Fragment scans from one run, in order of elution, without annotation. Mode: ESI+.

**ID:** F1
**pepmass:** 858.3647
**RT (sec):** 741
	226.955[100]
	227.955[16]
	294.953[16]
	422.881[16]
	430.917[37]
	431.895[18]
	447.901[16]
	447.917[21]
	498.905[23]
	514.881[16]
	515.893[18]
	529.003[16]
	566.876[23]
	635.895[21]
$$$$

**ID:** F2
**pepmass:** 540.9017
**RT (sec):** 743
	90.985[15]
	107.969[17]
	129.988[17]
	130.991[10]
	135.002[12]
	158.966[31]
	175.955[12]
	197.977[10]
	200.952[100]
	205.091[15]
	226.955[41]
	243.935[12]
	275.104[11]
	335.026[12]
$$$$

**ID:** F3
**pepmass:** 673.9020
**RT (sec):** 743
	66.097[15]
	200.954[50]
	223.095[20]
	226.952[57]
	227.907[25]
	243.943[15]
	265.963[100]
	278.179[15]
	336.930[23]
	362.937[24]
	393.299[16]
	568.893[19]
	606.404[17]
	609.520[15]
$$$$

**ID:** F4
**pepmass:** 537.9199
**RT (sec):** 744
	129.992[33]
	158.965[20]
	160.966[14]
	163.109[17]
	163.942[12]
	175.952[14]
	197.978[16]
	200.952[100]
	226.949[21]
	227.955[12]
	265.963[14]
	282.283[15]
	283.167[11]
	535.322[14]
$$$$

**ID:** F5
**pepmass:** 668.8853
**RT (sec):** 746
	158.966[51]
	200.960[8]
	226.953[100]
	227.957[14]
	294.941[22]
	336.937[9]
	362.928[50]
	430.915[43]
	431.930[18]
	498.903[14]
	500.924[10]
	532.172[9]
	566.894[17]
	634.874[19]
$$$$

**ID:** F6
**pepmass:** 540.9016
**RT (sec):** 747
	129.986[19]
	130.993[16]
	135.003[14]
	158.968[30]
	197.977[17]
	200.951[100]
	202.954[20]
	226.953[56]
	228.027[15]
	228.957[17]
	243.954[17]
	265.952[14]
	480.269[15]
	539.324[17]
$$$$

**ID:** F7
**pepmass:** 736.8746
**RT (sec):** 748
	158.962[25]
	197.082[10]
	226.951[100]
	283.230[9]
	294.940[18]
	316.007[9]
	362.925[29]
	430.914[61]
	466.910[10]
	498.899[23]
	566.894[39]
	634.882[13]
	669.912[10]
	702.874[9]
$$$$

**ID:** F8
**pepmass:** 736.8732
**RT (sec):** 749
	158.964[42]
	226.951[100]
	227.954[9]
	294.941[18]
	362.925[58]
	362.972[12]
	379.911[10]
	392.938[9]
	430.917[53]
	431.917[11]
	498.896[13]
	566.886[37]
	634.884[19]
	702.871[17]
$$$$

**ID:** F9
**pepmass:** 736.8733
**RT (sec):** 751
	158.963[26]
	226.951[100]
	294.938[14]
	362.925[50]
	363.921[11]
	430.915[45]
	431.906[13]
	433.142[8]
	464.844[8]
	498.906[17]
	566.889[17]
	634.876[21]
	667.098[8]
	702.865[16]
$$$$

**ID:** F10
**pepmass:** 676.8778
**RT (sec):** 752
	200.947[32]
	226.950[100]
	229.008[22]
	242.926[45]
	305.159[21]
	317.211[20]
	336.924[37]
	401.937[27]
	404.909[56]
	472.921[23]
	474.458[22]
	537.915[35]
	540.875[28]
	583.841[25]
$$$$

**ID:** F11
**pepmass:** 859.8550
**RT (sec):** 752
	158.961[33]
	159.966[14]
	226.950[100]
	269.959[12]
	294.932[18]
	362.918[19]
	430.911[19]
	431.944[20]
	469.930[13]
	498.896[20]
	566.879[23]
	651.708[13]
	741.879[21]
	743.360[17]
$$$$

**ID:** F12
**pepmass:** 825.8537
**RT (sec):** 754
	98.056[17]
	158.966[29]
	200.953[16]
	226.959[100]
	265.968[36]
	268.962[17]
	362.943[34]
	418.926[16]
	430.927[38]
	488.879[21]
	537.948[26]
	550.908[16]
	608.889[17]
	634.883[27]
$$$$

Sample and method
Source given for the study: Scleractinia
Acquired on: maXis
Preparation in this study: Scrapings from ARMS units extracted and analysed by LC-MS/MS on a Bruker maXis qTOF.
Run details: setting: coral reef with pH gradient, Papua New Guinea; method: maXis qTOF LC-MS; material: ARMS unit scrapings
Title: Papua New Guinea pH gradient ARMS
